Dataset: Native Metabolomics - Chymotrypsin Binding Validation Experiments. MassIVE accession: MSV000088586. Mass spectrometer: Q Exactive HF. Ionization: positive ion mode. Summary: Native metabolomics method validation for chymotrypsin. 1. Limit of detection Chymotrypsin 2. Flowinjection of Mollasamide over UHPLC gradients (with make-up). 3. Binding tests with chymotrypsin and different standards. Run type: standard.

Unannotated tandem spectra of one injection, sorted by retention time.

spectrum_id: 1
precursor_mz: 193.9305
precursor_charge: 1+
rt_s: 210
m/z        RA
---------------------
58.0659    9
113.9645   13
135.0444   40
141.9708   10
149.0601   11
170.9139   32
170.9732   11
170.9977   14
188.9249   100
193.9303   53

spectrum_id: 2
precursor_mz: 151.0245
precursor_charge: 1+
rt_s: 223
m/z        RA
---------------------
61.0114    35
73.0474    19
90.9035    22
91.0579    32
91.9042    100
109.9036   18
120.9410   20
132.9306   30
138.9517   16
151.0248   47

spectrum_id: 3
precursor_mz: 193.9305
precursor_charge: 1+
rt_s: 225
m/z        RA
---------------------
58.0659    13
113.9642   13
135.0444   38
141.9703   12
149.0594   10
170.9144   35
170.9735   8
170.9972   15
188.9250   100
193.9303   49

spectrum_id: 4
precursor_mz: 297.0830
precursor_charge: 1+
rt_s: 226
m/z        RA
---------------------
88.0812    16
91.0576    28
103.0391   17
147.9448   16
245.8887   18
253.8809   39
266.9992   46
273.8538   22
281.0513   32
283.0310   100

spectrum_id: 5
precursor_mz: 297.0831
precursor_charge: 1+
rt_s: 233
m/z        RA
---------------------
51.9251    19
57.9014    20
73.0476    24
91.0581    29
219.7846   58
245.8881   30
253.8804   25
266.9983   52
273.8549   24
283.0308   100

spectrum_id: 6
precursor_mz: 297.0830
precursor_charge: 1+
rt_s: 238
m/z        RA
---------------------
253.8819   25
267.0002   34
273.8542   17
281.0517   31
283.0302   100
285.1707   18
285.2617   17

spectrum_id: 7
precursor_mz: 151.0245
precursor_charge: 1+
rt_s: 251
m/z        RA
---------------------
61.0115    73
73.0475    42
91.0580    83
91.9041    100
108.9270   21
109.9036   47
123.0815   25
127.9146   24
132.9317   25
151.0246   68

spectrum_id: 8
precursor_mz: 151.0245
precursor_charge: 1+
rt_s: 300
m/z        RA
---------------------
55.9545    31
61.0114    100
73.0474    45
81.0707    38
91.0579    85
91.9041    89
109.1011   45
109.9034   55
132.9308   31
151.0246   91

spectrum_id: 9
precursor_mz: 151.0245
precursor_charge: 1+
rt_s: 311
m/z        RA
---------------------
61.0114    100
73.0475    43
90.9036    32
91.0583    66
91.9039    100
109.0656   32
109.9157   35
128.0195   46
145.9249   42
151.0247   90

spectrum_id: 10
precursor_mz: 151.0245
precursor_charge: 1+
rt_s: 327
m/z        RA
---------------------
61.0114    53
67.0552    27
73.0476    35
81.0705    29
91.0581    33
91.9040    72
95.0860    28
109.0655   39
109.9036   31
151.0241   100

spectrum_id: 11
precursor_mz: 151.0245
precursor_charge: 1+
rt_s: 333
m/z        RA
---------------------
61.0114    54
73.0474    41
91.0580    55
91.9041    67
95.0858    40
109.0657   34
109.1013   31
109.9030   43
138.9507   29
151.0243   100

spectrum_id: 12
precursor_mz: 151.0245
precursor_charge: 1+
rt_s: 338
m/z        RA
---------------------
61.0115    73
73.0476    37
81.0708    36
91.0576    54
91.9041    100
95.0863    39
109.0655   37
120.9408   36
123.0807   44
151.0250   88

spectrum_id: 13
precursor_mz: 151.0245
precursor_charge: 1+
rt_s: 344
m/z        RA
---------------------
61.0114    83
89.0601    28
91.0583    42
91.9040    77
109.0653   44
109.9032   51
127.9138   30
128.0197   38
132.9301   31
151.0251   100

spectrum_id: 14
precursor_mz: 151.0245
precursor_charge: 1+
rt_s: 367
m/z        RA
---------------------
53.9039    28
61.0114    81
72.9377    39
91.0577    47
91.9040    96
95.0859    33
109.0651   32
109.9036   46
113.9650   27
151.0245   100

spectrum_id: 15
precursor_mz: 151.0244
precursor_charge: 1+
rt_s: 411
m/z        RA
---------------------
61.0114    93
81.0705    60
91.0580    77
91.9041    100
95.0860    45
109.0658   40
109.1011   40
123.0810   32
132.9310   30
151.0242   83

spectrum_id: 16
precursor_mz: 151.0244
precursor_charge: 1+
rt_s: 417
m/z        RA
---------------------
61.0114    99
81.0703    41
91.0579    44
91.9039    100
105.0700   43
109.0650   67
109.9038   48
128.0196   46
132.9300   50
151.0245   87

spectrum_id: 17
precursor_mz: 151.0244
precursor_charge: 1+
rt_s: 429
m/z        RA
---------------------
61.0114    53
81.0704    34
91.0580    49
91.9038    100
109.0652   42
132.9304   28
151.0243   62

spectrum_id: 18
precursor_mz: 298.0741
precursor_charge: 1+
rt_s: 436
m/z        RA
---------------------
183.0110   6
201.0212   29
205.0272   6
239.0371   11
257.0482   21
275.0582   100
284.0306   7

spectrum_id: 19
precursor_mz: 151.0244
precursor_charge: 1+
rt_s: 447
m/z        RA
---------------------
61.0114    93
67.0548    39
81.0708    36
90.9040    37
91.0581    48
91.9039    100
95.0861    49
100.1356   38
105.0705   36
151.0243   100

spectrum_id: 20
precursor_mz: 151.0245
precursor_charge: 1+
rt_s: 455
m/z        RA
---------------------
61.0113    72
90.9037    33
91.0580    33
91.9040    98
100.0246   34
105.0704   35
109.0648   40
109.1011   33
109.9035   50
151.0246   100

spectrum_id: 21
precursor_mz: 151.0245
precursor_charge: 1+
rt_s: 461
m/z        RA
---------------------
61.0115    65
73.0473    36
81.0707    35
91.0581    48
91.9038    97
100.0246   38
109.0650   60
109.1016   34
128.0196   45
151.0247   100

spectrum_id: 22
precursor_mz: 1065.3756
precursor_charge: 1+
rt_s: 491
m/z        RA
---------------------
223.2633   8
283.1045   12
359.1701   9
387.1644   10
431.1926   7
709.3199   8
768.4388   6
1021.3375  13
1047.3566  7
1065.3770  100

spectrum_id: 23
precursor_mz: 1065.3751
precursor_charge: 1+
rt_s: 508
m/z        RA
---------------------
283.1052   9
359.1705   14
384.1529   6
387.1642   7
431.1870   8
665.2907   8
691.3085   6
709.3127   11
1021.3465  12
1065.3774  100

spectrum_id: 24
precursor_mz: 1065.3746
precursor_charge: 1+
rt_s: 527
m/z        RA
---------------------
283.1062   9
359.1687   13
387.1649   11
403.1981   7
431.1896   14
601.2697   6
665.2905   8
709.3141   9
1021.3506  14
1065.3748  100

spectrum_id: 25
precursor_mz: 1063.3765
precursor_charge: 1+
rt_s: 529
m/z        RA
---------------------
283.1057   9
359.1714   14
387.1651   12
431.1917   10
637.1655   8
946.2993   7
975.3505   8
1019.3586  13
1045.3593  10
1063.3748  100

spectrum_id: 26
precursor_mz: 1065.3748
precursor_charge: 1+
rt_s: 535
m/z        RA
---------------------
283.1053   7
359.1692   13
384.1533   6
387.1642   10
431.1899   8
665.2922   8
709.3178   7
1021.3522  12
1047.3635  8
1065.3756  100

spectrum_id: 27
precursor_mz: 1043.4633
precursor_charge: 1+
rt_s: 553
m/z        RA
---------------------
283.1062   6
295.1196   5
461.1940   16
489.1912   16
574.2455   5
620.2456   7
721.3082   8
767.3096   14
926.3940   7
1043.4622  100

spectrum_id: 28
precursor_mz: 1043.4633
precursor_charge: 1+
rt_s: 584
m/z        RA
---------------------
283.1073   5
295.1195   6
461.1931   14
489.1873   13
721.3168   5
749.3032   5
767.3180   13
926.3863   5
1025.4481  5
1043.4633  100

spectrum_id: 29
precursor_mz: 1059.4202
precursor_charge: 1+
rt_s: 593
m/z        RA
---------------------
249.1217   5
303.3484   5
350.1707   5
387.2037   10
415.1972   9
459.2252   5
703.3636   5
1015.4014  11
1041.4122  5
1059.4246  100

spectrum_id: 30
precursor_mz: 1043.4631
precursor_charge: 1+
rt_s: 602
m/z        RA
---------------------
283.1068   5
295.1183   7
461.1938   14
489.1875   18
574.2441   7
620.2504   6
721.3117   7
767.3158   18
926.3841   7
1043.4640  100

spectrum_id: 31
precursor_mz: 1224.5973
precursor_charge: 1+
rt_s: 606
m/z        RA
---------------------
181.1339   4
457.2280   4
570.2678   5
717.3447   6
763.3389   16
922.4204   6
940.4196   4
1021.4902  6
1039.4915  96
1224.6006  100

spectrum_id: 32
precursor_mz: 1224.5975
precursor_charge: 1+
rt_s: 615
m/z        RA
---------------------
136.0626   5
372.1298   3
457.2242   5
717.3370   6
763.3468   15
922.4200   4
1021.4822  4
1039.4906  83
1206.5917  4
1224.6019  100

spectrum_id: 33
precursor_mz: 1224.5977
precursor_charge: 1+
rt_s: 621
m/z        RA
---------------------
136.0628   6
223.9182   8
457.2205   6
717.3339   9
763.3410   16
922.4103   8
1021.4780  7
1039.2509  5
1039.4924  98
1224.5980  100

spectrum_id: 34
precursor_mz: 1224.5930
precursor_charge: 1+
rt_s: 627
m/z        RA
---------------------
404.4114   4
570.2707   4
717.3412   12
745.3402   6
763.3456   26
922.4125   8
1021.4760  5
1039.4932  100
1206.5740  4
1224.5984  96

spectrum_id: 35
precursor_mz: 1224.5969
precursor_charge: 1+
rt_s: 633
m/z        RA
---------------------
216.8627   10
717.3395   9
745.3447   5
763.3406   14
922.4129   7
940.4208   4
1021.4792  5
1039.4921  91
1206.5846  4
1224.5964  100

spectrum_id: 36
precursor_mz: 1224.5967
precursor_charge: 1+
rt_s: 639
m/z        RA
---------------------
181.1341   5
209.1288   5
230.0005   7
570.2721   5
717.3355   8
763.3449   16
922.4108   7
1021.4833  5
1039.4929  94
1224.5980  100

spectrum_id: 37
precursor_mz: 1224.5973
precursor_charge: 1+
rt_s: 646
m/z        RA
---------------------
136.0618   5
140.1070   4
150.0919   4
717.3426   10
745.3398   4
763.3439   18
922.4164   8
1021.4830  5
1039.4923  100
1224.5977  95

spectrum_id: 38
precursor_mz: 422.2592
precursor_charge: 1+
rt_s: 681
m/z        RA
---------------------
57.0707    12
74.0971    100
129.9673   6
227.1382   6
283.0423   7
331.1588   8

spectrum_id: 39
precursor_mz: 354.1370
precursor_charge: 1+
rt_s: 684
m/z        RA
---------------------
57.0706    11
71.0862    11
72.9380    12
156.9949   55
172.9898   9
175.0056   88
198.0219   12
218.9957   100
237.0070   19
242.0109   9

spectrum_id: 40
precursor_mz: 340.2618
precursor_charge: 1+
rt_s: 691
m/z        RA
---------------------
51.0485    5
57.0707    14
69.8993    6
74.0971    100
78.0763    5
98.9847    42
303.3433   16
338.0466   6

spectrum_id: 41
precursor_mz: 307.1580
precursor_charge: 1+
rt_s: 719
m/z        RA
---------------------
197.0111   21
198.9917   17
213.0065   37
214.9861   45
218.9274   18
225.0430   18
229.0017   100
241.0375   15
247.0122   19
257.0317   20

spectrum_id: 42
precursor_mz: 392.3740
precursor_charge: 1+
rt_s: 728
m/z        RA
---------------------
57.0707    13
67.9537    6
74.0972    100
100.0899   6
170.9329   6
285.9108   6
291.7532   6
332.8236   6

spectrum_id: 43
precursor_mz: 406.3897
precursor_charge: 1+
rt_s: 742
m/z        RA
---------------------
57.0708    12
67.9908    4
74.0971    100
150.8160   4
153.0149   4
303.3228   11

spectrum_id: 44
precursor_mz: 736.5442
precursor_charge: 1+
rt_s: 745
m/z        RA
---------------------
57.0707    11
59.0499    17
74.0971    100
117.0916   3
327.0817   2
383.1414   4
439.2020   8
495.2651   9
551.3281   7
607.3881   4

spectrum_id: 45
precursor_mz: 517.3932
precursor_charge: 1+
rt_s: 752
m/z        RA
---------------------
197.0116   23
198.9907   14
213.0069   38
214.9862   48
229.0018   100
232.9965   16
247.0113   15
255.0531   13
257.0320   18
517.3895   26

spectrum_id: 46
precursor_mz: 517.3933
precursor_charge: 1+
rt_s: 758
m/z        RA
---------------------
197.0117   23
198.9910   24
213.0070   42
214.9862   51
217.9997   16
229.0015   100
232.9964   16
247.0125   21
257.0329   14
517.3903   15

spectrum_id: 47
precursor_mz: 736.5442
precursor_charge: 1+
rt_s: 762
m/z        RA
---------------------
57.0344    4
57.0707    12
59.0500    17
74.0972    100
117.0912   3
383.1421   7
439.2047   9
495.2663   13
551.3351   8
607.3939   4

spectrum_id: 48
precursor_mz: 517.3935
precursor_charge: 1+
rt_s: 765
m/z        RA
---------------------
197.0116   26
198.9916   14
213.0070   40
214.9863   38
229.0019   100
232.9975   15
239.0591   14
247.0128   19
255.0531   11
517.3920   15

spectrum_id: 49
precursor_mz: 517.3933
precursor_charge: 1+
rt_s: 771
m/z        RA
---------------------
197.0113   27
198.9910   20
213.0069   49
214.9861   45
217.7840   20
229.0018   100
232.9964   20
247.0119   18
257.0322   15
517.3917   24

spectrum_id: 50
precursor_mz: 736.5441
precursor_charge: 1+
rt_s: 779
m/z        RA
---------------------
57.0343    8
57.0707    17
59.0499    37
74.0972    100
206.1242   6
356.7060   6
439.2062   7
495.2662   10
563.8571   6
621.3994   7

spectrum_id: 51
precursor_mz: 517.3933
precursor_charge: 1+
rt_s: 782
m/z        RA
---------------------
197.0120   22
198.9910   17
213.0071   34
214.9862   49
218.1759   20
225.0430   11
229.0016   100
247.0126   17
257.0337   14
517.3923   24

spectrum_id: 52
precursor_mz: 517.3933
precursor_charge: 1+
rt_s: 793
m/z        RA
---------------------
197.0125   20
198.9912   21
213.0069   37
214.9861   48
218.1691   23
229.0017   100
239.0592   18
247.0119   28
257.0328   19
517.3944   19

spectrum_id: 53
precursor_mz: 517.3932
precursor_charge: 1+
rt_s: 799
m/z        RA
---------------------
197.0124   24
198.9914   18
213.0066   47
214.9863   54
229.0018   100
232.9967   18
241.0383   14
247.0122   26
257.0330   25
517.3916   15

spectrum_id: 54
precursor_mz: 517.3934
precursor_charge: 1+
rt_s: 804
m/z        RA
---------------------
197.0121   24
198.9916   19
213.0070   36
214.9861   45
217.9940   18
229.0019   100
232.9970   17
247.0127   17
257.0321   12
517.3920   18

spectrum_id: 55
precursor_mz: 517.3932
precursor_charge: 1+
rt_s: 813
m/z        RA
---------------------
197.0121   31
198.9915   18
213.0072   38
214.9861   50
229.0020   100
232.9965   19
247.0117   23
255.0542   14
257.0324   15
517.3914   17

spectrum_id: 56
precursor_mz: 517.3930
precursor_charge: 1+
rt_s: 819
m/z        RA
---------------------
197.0113   29
198.9910   19
213.0073   39
214.9860   52
217.1705   33
229.0017   100
232.9964   14
247.0118   23
257.0334   15
517.3943   24

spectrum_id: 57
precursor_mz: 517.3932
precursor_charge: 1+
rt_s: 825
m/z        RA
---------------------
197.0118   27
198.9915   19
213.0066   31
214.9860   48
229.0016   100
232.9965   14
239.0598   13
247.0120   17
255.0532   12
517.3940   15

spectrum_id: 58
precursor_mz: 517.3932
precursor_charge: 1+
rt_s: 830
m/z        RA
---------------------
197.0119   17
198.9900   19
213.0069   41
214.9860   44
229.0018   100
232.9967   16
239.0585   12
247.0114   13
257.0329   15
517.3925   16

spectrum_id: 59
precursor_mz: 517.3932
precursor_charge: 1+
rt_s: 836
m/z        RA
---------------------
197.0117   26
198.9906   15
213.0073   36
214.9861   49
229.0017   100
232.9961   16
247.0123   16
255.0539   11
257.0317   18
517.3907   19

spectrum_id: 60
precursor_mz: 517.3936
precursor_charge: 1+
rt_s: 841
m/z        RA
---------------------
197.0124   27
198.9910   14
213.0070   35
214.9860   49
229.0018   100
232.9967   19
247.0119   23
255.0543   15
257.0335   15
517.3918   18

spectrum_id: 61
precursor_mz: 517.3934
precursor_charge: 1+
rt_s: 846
m/z        RA
---------------------
197.0117   26
198.9914   19
213.0069   44
214.9863   52
229.0020   100
232.9969   18
247.0117   23
255.0550   16
257.0331   24
517.3951   16

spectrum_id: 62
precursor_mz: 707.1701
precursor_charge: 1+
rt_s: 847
m/z        RA
---------------------
59.0498    23
73.0476    7
91.0580    15
217.9102   21
302.0620   6
303.3220   5
348.6587   5
359.0618   5
361.0294   6
707.1700   100

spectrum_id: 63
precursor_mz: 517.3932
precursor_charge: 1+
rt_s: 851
m/z        RA
---------------------
197.0113   22
198.9910   19
213.0072   36
214.9861   55
229.0019   100
232.9968   16
239.0588   14
247.0125   18
257.0321   14
517.3911   18

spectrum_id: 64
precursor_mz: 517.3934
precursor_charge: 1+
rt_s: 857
m/z        RA
---------------------
197.0124   26
198.9912   20
213.0067   46
214.9864   58
225.0427   16
229.0017   100
232.9964   16
247.0128   20
257.0330   15
517.3913   18

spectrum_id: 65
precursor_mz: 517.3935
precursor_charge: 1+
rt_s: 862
m/z        RA
---------------------
197.0123   24
198.9917   14
213.0070   43
214.9859   51
229.0017   100
239.0591   15
247.0118   23
255.0545   14
257.0334   17
517.3911   23

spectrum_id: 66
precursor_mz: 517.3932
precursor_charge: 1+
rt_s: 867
m/z        RA
---------------------
197.0121   23
198.9912   16
213.0067   39
214.9863   56
229.0019   100
232.9967   15
247.0125   20
255.0534   15
257.0331   13
517.3940   23

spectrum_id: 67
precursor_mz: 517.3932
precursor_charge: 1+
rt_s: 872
m/z        RA
---------------------
197.0120   28
198.9914   18
213.0068   41
214.9863   42
229.0019   100
232.9972   12
247.0122   23
255.0538   12
257.0327   16
517.3914   16

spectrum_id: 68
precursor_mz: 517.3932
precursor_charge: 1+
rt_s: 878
m/z        RA
---------------------
197.0120   27
198.9908   16
213.0072   40
214.9864   42
229.0020   100
232.9956   14
239.0593   14
247.0120   23
257.0332   20
517.3906   16

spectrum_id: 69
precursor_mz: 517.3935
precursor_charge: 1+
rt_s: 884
m/z        RA
---------------------
197.0119   24
198.9911   16
213.0064   32
214.9862   49
229.0017   100
232.9965   17
241.0367   14
247.0116   25
257.0328   16
517.3912   16

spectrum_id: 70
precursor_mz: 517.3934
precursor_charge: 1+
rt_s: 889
m/z        RA
---------------------
197.0127   33
198.9907   17
213.0074   32
214.9858   50
229.0019   100
232.9968   17
241.0384   16
247.0117   16
257.0332   21
517.3896   21

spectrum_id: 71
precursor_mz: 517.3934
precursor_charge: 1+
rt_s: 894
m/z        RA
---------------------
197.0121   24
198.9916   19
213.0072   34
214.9859   44
229.0018   100
232.9963   21
239.0582   14
241.0380   15
247.0120   20
517.3891   20

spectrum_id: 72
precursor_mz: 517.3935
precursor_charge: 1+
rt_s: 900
m/z        RA
---------------------
197.0116   14
198.9906   18
213.0074   31
214.9861   44
229.0019   100
232.9966   18
247.0124   22
255.0525   12
257.0338   18
517.3899   17

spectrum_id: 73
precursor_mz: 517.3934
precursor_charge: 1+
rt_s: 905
m/z        RA
---------------------
197.0119   27
198.9906   15
213.0068   37
214.9865   56
229.0019   100
232.9966   19
247.0116   19
255.0540   15
257.0330   18
517.3920   21

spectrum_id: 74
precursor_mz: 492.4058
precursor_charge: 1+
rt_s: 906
m/z        RA
---------------------
57.0707    11
74.0971    100
303.3141   6
339.0233   6

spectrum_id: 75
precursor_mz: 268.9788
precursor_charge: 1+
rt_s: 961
m/z        RA
---------------------
73.0475    2
221.1339   4
254.9622   2
266.9991   3
268.9781   100

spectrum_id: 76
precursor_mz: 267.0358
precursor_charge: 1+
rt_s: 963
m/z        RA
---------------------
73.0475    77
91.0580    100
114.0743   8
220.7657   14
227.0226   17
229.0028   37
240.9478   10
252.9841   24
265.0204   19
267.0352   18

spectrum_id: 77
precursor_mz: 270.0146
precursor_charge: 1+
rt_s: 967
m/z        RA
---------------------
65.9398    86
73.0476    100
151.8105   86

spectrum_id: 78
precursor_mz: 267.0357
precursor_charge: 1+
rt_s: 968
m/z        RA
---------------------
73.0475    82
91.0580    100
220.7701   11
227.0230   10
229.0012   48
240.9465   7
251.0050   8
252.9838   26
265.0198   22
267.0358   18

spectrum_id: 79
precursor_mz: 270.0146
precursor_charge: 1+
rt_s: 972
m/z        RA
---------------------
80.8797    65
174.0289   69
179.8274   68
267.9990   100

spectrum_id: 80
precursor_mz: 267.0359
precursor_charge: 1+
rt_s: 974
m/z        RA
---------------------
73.0475    79
91.0580    100
93.0371    7
220.7731   8
227.0235   13
229.0023   31
240.9462   8
252.9845   30
265.0199   21
267.0350   20

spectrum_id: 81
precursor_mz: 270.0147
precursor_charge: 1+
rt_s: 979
m/z        RA
---------------------
67.9870    80
115.1181   72
267.9978   100

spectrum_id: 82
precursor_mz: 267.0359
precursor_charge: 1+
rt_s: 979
m/z        RA
---------------------
73.0476    78
91.0580    100
227.0225   10
229.0021   34
240.9478   7
251.0044   6
252.9842   20
253.9588   6
265.0207   15
267.0352   18

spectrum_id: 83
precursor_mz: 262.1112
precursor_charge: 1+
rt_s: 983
m/z        RA
---------------------
68.9383    4
73.0476    47
91.0580    58
221.0850   14
222.7543   8
239.0953   100

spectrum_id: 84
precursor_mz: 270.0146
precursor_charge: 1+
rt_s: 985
m/z        RA
---------------------
52.2049    76
70.2310    84
127.4235   87
205.2570   81
224.3812   100
224.4031   94
248.1892   98

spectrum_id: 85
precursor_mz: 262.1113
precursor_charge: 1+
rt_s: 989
m/z        RA
---------------------
73.0476    31
91.0580    49
125.8281   4
177.9247   5
221.0842   13
239.0955   100

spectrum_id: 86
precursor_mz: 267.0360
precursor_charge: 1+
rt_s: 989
m/z        RA
---------------------
73.0475    76
91.0580    100
225.0426   8
227.0223   9
229.0011   31
240.9475   7
247.0124   6
252.9845   32
265.0208   17
267.0355   23

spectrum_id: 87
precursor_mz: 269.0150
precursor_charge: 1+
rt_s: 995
m/z        RA
---------------------
73.0472    36
91.0578    61
145.9052   22
156.1633   21
176.2128   22
230.9986   26
242.9458   20
254.9613   55
266.9980   100

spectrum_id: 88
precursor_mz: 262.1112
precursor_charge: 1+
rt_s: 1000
m/z        RA
---------------------
52.0484    3
73.0475    39
91.0581    60
114.0739   6
161.0209   4
220.0085   10
221.0852   12
239.0953   100
254.1098   4

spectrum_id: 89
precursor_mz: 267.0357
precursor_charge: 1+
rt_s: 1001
m/z        RA
---------------------
73.0476    74
91.0580    100
91.9194    5
227.0225   6
229.0022   30
240.9472   7
247.0123   5
252.9840   26
265.0204   19
267.0356   25

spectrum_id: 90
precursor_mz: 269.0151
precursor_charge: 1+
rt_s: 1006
m/z        RA
---------------------
73.0475    49
75.0439    25
91.0576    73
230.9978   27
245.7828   22
253.9570   23
254.9622   50
259.9471   26
266.9986   100

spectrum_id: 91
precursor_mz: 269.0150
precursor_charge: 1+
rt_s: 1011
m/z        RA
---------------------
50.9686    21
64.9735    20
73.0475    51
91.0577    74
93.0544    31
254.9601   49
266.9982   100

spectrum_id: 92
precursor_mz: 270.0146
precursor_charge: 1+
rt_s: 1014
m/z        RA
---------------------
213.1229   86
246.1373   92
267.9994   100

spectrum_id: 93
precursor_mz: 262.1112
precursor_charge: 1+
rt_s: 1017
m/z        RA
---------------------
73.0475    54
91.0581    64
116.0528   5
149.0047   5
220.0113   16
221.0849   16
239.0953   100

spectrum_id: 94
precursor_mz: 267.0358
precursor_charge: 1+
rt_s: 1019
m/z        RA
---------------------
73.0475    68
91.0581    100
110.0401   5
222.7415   8
227.0230   10
229.0018   34
240.9470   12
252.9836   23
265.0211   15
267.0355   16

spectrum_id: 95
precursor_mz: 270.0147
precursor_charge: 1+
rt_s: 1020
m/z        RA
---------------------
58.9410    66
97.0250    79
150.8478   71
157.0558   100
268.0010   72

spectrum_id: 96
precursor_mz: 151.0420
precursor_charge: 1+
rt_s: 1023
m/z        RA
---------------------
81.0702    58
91.0581    100
95.0862    86
105.0709   54
109.0654   81
109.1021   59
123.0807   64
131.9533   66

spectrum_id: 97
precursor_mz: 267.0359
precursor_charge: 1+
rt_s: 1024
m/z        RA
---------------------
73.0477    58
91.0581    100
211.0280   7
225.0447   7
227.0222   9
229.0024   33
240.9476   8
252.9830   25
265.0205   24
267.0352   18

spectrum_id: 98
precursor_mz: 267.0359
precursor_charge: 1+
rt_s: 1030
m/z        RA
---------------------
73.0475    77
91.0580    100
225.0436   10
227.0225   13
229.0014   30
240.9481   11
251.0056   7
252.9835   34
265.0208   16
267.0353   16

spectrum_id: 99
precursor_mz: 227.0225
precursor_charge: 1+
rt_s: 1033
m/z        RA
---------------------
65.9519    38
86.0970    100
112.9429   42
161.1956   54
221.1481   98
221.1693   48

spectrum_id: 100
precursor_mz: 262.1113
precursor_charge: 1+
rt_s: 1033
m/z        RA
---------------------
66.9549    2
73.0476    41
75.0269    3
91.0581    58
93.9675    2
123.9842   3
220.9045   6
221.0848   14
239.0954   100

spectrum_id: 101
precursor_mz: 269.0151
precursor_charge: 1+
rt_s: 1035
m/z        RA
---------------------
71.9192    21
73.0475    52
91.0575    66
240.9461   23
243.9066   23
253.9558   27
254.9635   53
266.9988   100

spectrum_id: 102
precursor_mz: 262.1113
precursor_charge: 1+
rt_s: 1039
m/z        RA
---------------------
73.0475    36
91.0580    59
221.0850   14
239.0669   2
239.0954   100
239.1241   2

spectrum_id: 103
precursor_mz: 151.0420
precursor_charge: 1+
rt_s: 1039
m/z        RA
---------------------
73.0475    54
75.0444    38
77.8761    28
81.0706    51
95.0857    79
105.0707   45
109.0650   56
109.1016   35
151.0413   100

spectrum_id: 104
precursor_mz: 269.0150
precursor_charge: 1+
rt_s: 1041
m/z        RA
---------------------
54.9906    55
58.1947    47
58.7589    58
125.5927   51
144.7303   59
220.3374   100
255.9617   69

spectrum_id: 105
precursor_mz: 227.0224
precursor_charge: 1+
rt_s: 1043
m/z        RA
---------------------
85.9371    21
109.9439   25
217.9889   100

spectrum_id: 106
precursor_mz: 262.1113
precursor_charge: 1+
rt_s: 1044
m/z        RA
---------------------
73.0475    37
91.0581    63
174.0376   2
185.2353   2
221.0849   11
239.0954   100

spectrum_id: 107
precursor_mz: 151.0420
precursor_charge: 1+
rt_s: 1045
m/z        RA
---------------------
81.0705    55
91.0580    47
93.0548    44
95.0497    37
95.0862    44
105.0703   42
109.0652   51
109.1015   30
123.0810   33
151.0424   100

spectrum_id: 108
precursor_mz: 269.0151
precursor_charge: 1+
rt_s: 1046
m/z        RA
---------------------
141.1182   51
143.9709   56
255.9615   100

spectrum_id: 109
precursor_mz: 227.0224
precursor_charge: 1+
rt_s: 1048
m/z        RA
---------------------
66.9944    52
69.0705    64
90.9417    59
183.0157   52
222.7646   100

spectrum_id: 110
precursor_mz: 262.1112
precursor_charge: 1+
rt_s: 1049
m/z        RA
---------------------
63.9465    3
73.0475    40
91.0581    58
221.0853   15
239.0676   3
239.0954   100

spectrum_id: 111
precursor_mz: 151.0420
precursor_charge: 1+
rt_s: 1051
m/z        RA
---------------------
73.0477    25
75.0269    20
75.0444    42
81.0707    35
91.0583    31
93.0372    33
93.0547    46
95.0867    26
109.0654   33
151.0422   100

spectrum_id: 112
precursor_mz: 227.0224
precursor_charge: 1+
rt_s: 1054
m/z        RA
---------------------
77.9641    62
86.0971    100
185.0843   74
220.9892   63
222.7642   80

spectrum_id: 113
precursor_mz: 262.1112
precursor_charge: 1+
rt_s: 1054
m/z        RA
---------------------
73.0475    32
91.0579    47
107.1427   2
221.0850   13
239.0667   4
239.0952   100

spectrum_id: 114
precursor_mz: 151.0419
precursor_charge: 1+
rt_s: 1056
m/z        RA
---------------------
73.0475    32
75.0444    20
81.0707    18
91.0578    20
93.0549    44
95.0863    38
109.0654   23
109.1018   25
151.0411   100

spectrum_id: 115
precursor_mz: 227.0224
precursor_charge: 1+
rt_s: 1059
m/z        RA
---------------------
134.9045   50
219.7830   86
219.8054   100

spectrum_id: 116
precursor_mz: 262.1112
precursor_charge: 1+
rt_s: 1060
m/z        RA
---------------------
73.0474    41
91.0579    60
186.1300   3
221.0837   14
223.7980   3
239.0951   100

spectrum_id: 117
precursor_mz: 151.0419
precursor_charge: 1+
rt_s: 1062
m/z        RA
---------------------
73.0476    37
77.0235    23
91.0579    34
93.0376    22
93.0545    54
95.0863    27
109.0650   36
109.1014   23
151.0422   100

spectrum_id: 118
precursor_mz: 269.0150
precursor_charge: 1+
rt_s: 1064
m/z        RA
---------------------
73.0476    39
76.8713    9
91.0578    50
93.0547    12
230.9980   12
250.9681   12
253.9568   16
254.9610   58
256.9417   9
266.9985   100
